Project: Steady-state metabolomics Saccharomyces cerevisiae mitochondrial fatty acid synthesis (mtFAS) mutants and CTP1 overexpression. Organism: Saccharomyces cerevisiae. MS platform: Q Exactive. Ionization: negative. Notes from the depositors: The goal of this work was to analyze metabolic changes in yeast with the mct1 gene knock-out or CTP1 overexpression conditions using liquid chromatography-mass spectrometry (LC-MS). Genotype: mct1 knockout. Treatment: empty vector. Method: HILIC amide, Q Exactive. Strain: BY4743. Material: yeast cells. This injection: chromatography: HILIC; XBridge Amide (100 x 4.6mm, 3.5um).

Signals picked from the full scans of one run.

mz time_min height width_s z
147.068 6.04 1.5e6 1 -
159.031 6.04 1.5e6 2 -
136.892 6.04 4.8e6 2 -
132.868 6.04 4.3e6 2 -
417.991 6.04 2.4e6 2 1
134.865 6.04 2.4e6 2 -
135.895 6.04 1.7e6 2 -
163.908 6.04 1.6e6 2 -
319.069 6.04 1.5e6 1 -
613.319 6.05 3.3e6 2 1
124.052 6.07 1.9e6 2 -
122.025 6.08 6.9e6 1 1
109.041 6.10 5.1e6 2 -
83.025 6.10 5.0e6 2 -
122.036 6.10 2.7e6 2 -
98.025 6.10 1.9e6 2 -
543.258 6.10 2.8e6 2 -
85.005 6.11 2.2e6 1 -
109.041 6.11 2.4e6 2 -
571.289 6.13 3.1e6 2 -
569.273 6.13 2.5e6 2 -
543.258 6.13 2.3e6 2 1
134.865 6.13 2.2e6 4 -
494.253 6.13 1.7e6 3 -
318.065 6.13 1.3e6 3 -
134.048 6.13 5.3e6 6 1
122.025 6.13 5.0e6 3 1
132.868 6.13 4.0e6 4 -
116.929 6.13 2.9e6 4 -
515.226 6.13 2.5e6 3 1
135.032 6.14 1.9e6 11 -
96.960 6.14 1.9e6 7 -
296.100 6.16 1.3e6 5 1
239.987 6.17 1.6e6 3 1
136.892 6.17 2.8e6 6 -
167.083 6.17 1.8e6 7 1
487.195 6.22 3.2e6 5 1
112.024 6.25 3.5e6 8 -
151.026 6.25 1.9e6 7 -
106.041 6.26 2.9e6 2 1
